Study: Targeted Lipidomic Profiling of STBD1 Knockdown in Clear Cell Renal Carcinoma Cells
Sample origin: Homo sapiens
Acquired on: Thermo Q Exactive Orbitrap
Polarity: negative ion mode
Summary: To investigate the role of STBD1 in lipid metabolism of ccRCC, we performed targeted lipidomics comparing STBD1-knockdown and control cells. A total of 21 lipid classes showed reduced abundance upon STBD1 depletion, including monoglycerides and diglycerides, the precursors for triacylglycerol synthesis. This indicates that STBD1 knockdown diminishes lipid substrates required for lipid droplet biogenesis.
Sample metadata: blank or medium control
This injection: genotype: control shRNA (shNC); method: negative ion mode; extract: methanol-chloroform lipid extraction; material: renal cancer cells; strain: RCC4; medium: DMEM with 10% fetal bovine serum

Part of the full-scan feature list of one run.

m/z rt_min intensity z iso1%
390.9026 13.39 1.5e4 - -
402.8855 13.39 1.4e4 - -
762.7747 13.39 1.4e4 - -
429.8604 13.39 1.4e4 - -
298.2473 13.39 1.3e4 - -
596.8414 13.39 1.3e4 - -
458.8908 13.39 1.3e4 - -
512.1665 13.39 1.2e4 - -
892.6257 13.41 8.2e4 1 80
768.6727 13.41 3.2e4 - -
825.7660 13.41 2.7e4 - -
720.6521 13.41 2.6e4 - -
673.8763 13.41 2.0e4 - -
560.8094 13.41 1.9e4 - -
558.8119 13.41 1.9e4 - -
589.9017 13.41 1.9e4 - -
566.9026 13.41 1.8e4 - -
373.2237 13.41 1.7e4 - -
696.7845 13.41 1.7e4 - -
393.8942 13.41 1.7e4 - -
422.8372 13.41 1.6e4 - -
576.8651 13.41 1.5e4 - -
740.8479 13.41 1.5e4 - -
908.6342 13.41 1.5e4 - -
239.1289 13.41 1.4e4 - -
511.8853 13.41 1.3e4 - -
206.0819 13.41 1.3e4 - -
644.8523 13.41 1.1e4 - -
355.1587 13.41 1.1e4 - -
738.6630 13.44 4.3e4 - -
728.6338 13.44 3.5e4 - -
758.6439 13.44 2.2e4 - -
774.8013 13.44 1.4e4 - -
873.7108 13.44 1.4e4 - -
226.9625 13.44 1.3e4 - -
283.2283 13.44 1.1e4 - -
702.6186 13.47 8.8e4 - -
712.6498 13.47 8.6e4 1 44
723.6270 13.47 7.5e4 1 51
820.6141 13.47 5.8e4 1 69
729.6376 13.47 3.9e4 - -
699.6128 13.47 3.2e4 - -
740.5571 13.47 3.1e4 - -
628.7973 13.47 1.6e4 - -
694.7866 13.47 1.6e4 - -
705.6189 13.47 1.2e4 - -
852.6473 13.49 2.4e4 - -
840.6492 13.49 1.8e4 - -
938.6923 13.52 6.0e4 1 54
281.2127 13.52 1.1e4 - -
710.8263 13.52 1.1e4 - -
860.6753 13.55 1.4e5 1 50
716.5402 13.55 1.0e5 1 51
714.5418 13.55 8.6e4 1 47
887.6958 13.55 3.4e4 - -
980.7751 13.55 1.2e4 - -
784.8301 13.55 1.2e4 - -
531.8845 13.55 1.2e4 - -
206.9423 13.55 1.1e4 - -
1046.7739 13.58 8.1e4 1 67
784.6242 13.58 7.2e4 1 48
700.6019 13.58 5.3e4 1 56
710.6313 13.58 4.8e4 - -
814.6344 13.58 4.1e4 1 70
742.6587 13.58 2.5e4 - -
810.6409 13.58 1.7e4 - -
744.5553 13.58 1.3e4 - -
859.6917 13.60 2.2e4 - -
852.6113 13.60 1.2e4 - -
661.5368 13.69 2.5e4 - -
307.8523 13.69 1.3e4 - -
671.5657 13.72 6.3e4 1 41
474.2872 13.72 1.7e4 - -
626.7998 13.72 1.7e4 - -
217.8655 13.72 1.5e4 - -
900.6698 13.72 1.5e4 - -
344.1360 13.72 1.2e4 - -
928.8367 13.72 1.2e4 - -
386.8628 13.72 1.1e4 - -
713.5761 13.74 1.2e5 1 46
703.5477 13.74 3.1e4 1 47
712.5794 13.74 2.7e4 - -
716.8425 13.74 1.9e4 - -
231.8711 13.74 1.2e4 - -
854.6268 13.74 1.1e4 - -
786.6391 13.77 4.3e4 1 54
739.5919 13.77 1.3e4 - -
1085.7797 13.77 1.3e4 1 106
674.4857 13.77 1.2e4 - -
698.8003 13.77 1.2e4 - -
314.2424 13.77 1.1e4 - -
1010.7047 13.80 2.2e4 1 56
315.8339 13.80 2.1e4 - -
826.7682 13.80 1.2e4 - -
698.6233 13.83 6.0e4 - -
708.6524 13.83 5.8e4 1 52
325.8626 13.83 1.9e4 - -
1078.6919 13.83 1.2e4 - -
395.9092 13.83 1.1e4 - -
942.7178 13.85 8.2e4 1 56
207.8365 13.85 1.6e4 - -
271.1555 13.85 1.1e4 - -
872.7200 13.88 6.7e4 1 50
699.6268 13.88 5.4e4 1 63
890.6847 13.88 4.0e4 - -
797.6130 13.88 3.4e4 - -
862.6912 13.88 3.3e4 - -
1006.7858 13.88 2.5e4 1 76
574.8499 13.88 1.6e4 - -
663.8473 13.88 1.6e4 - -
985.6950 13.88 1.5e4 - -
1052.6777 13.88 1.4e4 - -
772.6596 13.91 5.0e4 - -
674.6050 13.91 4.3e4 1 52
782.6887 13.91 3.8e4 1 64
340.9409 13.91 1.1e4 - -
916.7020 13.94 1.1e5 1 49
255.8224 13.94 2.0e4 - -
867.7156 13.94 1.7e4 - -
715.4542 13.94 1.7e4 - -
464.8795 13.94 1.1e4 - -
219.8786 13.94 1.1e4 - -
854.6650 13.96 1.2e5 1 52
823.7668 13.96 7.0e4 - -
985.7476 13.96 1.9e4 - -
724.8734 13.99 7.2e4 - -
648.4699 13.99 4.5e4 - -
922.6521 13.99 4.1e4 - -
667.5140 13.99 3.3e4 - -
1037.7795 13.99 2.8e4 - -
984.6888 13.99 2.7e4 - -
708.8285 13.99 2.3e4 - -
668.6128 14.02 7.2e4 1 45
901.7109 14.02 5.7e4 - -
1011.7633 14.02 4.2e4 - -
854.8303 14.02 2.1e4 - -
229.1082 14.02 2.1e4 - -
447.9105 14.02 2.0e4 - -
226.9661 14.02 2.0e4 - -
443.3016 14.02 2.0e4 - -
299.2233 14.02 1.9e4 - -
578.8695 14.04 1.4e5 - -
773.4949 14.04 1.1e5 1 33
678.6408 14.04 1.1e5 1 60
952.7070 14.04 1.1e5 1 79
582.8815 14.04 1.1e5 - -
656.8859 14.04 1.0e5 - -
762.6768 14.04 9.2e4 - -
1032.6119 14.04 8.7e4 1 70
733.6467 14.04 6.9e4 - -
806.6197 14.04 6.8e4 1 66
734.6473 14.04 6.8e4 - -
886.6081 14.04 6.1e4 1 40
1012.7670 14.04 6.1e4 - -
1168.5861 14.04 5.0e4 - -
860.8472 14.04 4.1e4 - -
732.6629 14.04 4.0e4 - -
604.8722 14.04 3.8e4 - -
1101.6038 14.04 3.1e4 - -
503.8823 14.04 3.0e4 - -
299.9194 14.04 2.9e4 - -
251.1640 14.04 2.7e4 - -
526.8548 14.04 2.7e4 - -
662.8310 14.04 2.7e4 - -
493.2424 14.04 2.6e4 - -
648.8547 14.04 2.6e4 - -
327.2179 14.04 2.6e4 - -
433.8744 14.04 2.0e4 - -
209.0819 14.04 1.9e4 - -
365.8882 14.04 1.8e4 - -
666.5105 14.07 1.1e5 - -
746.6460 14.07 5.1e4 - -
776.5417 14.07 4.6e4 - -
239.9030 14.07 4.2e4 - -
673.4819 14.07 4.2e4 - -
734.4975 14.07 3.5e4 - -
1038.7830 14.07 3.0e4 - -
786.8442 14.07 2.8e4 - -
850.8200 14.07 2.4e4 - -
395.9085 14.07 2.0e4 - -
241.1081 14.07 1.7e4 - -
215.0924 14.10 2.6e4 - -
834.6297 14.18 1.7e4 - -
331.1769 14.18 1.1e4 - -
396.8914 14.21 1.7e4 - -
741.8630 14.21 1.3e4 - -
652.8027 14.23 1.1e4 - -
850.7846 14.26 3.0e4 1 66
589.9014 14.26 1.6e4 - -
826.7686 14.26 1.3e4 - -
646.8572 14.29 8.0e4 - -
948.7754 14.29 2.3e4 - -
836.6456 14.32 5.6e4 1 61
758.5865 14.32 2.6e4 - -
766.7866 14.32 1.1e4 - -
886.7363 14.34 1.4e5 1 55
876.7075 14.34 8.5e4 1 59
982.7932 14.34 7.9e4 - -
708.6517 14.34 7.2e4 - -
698.6234 14.34 6.4e4 - -
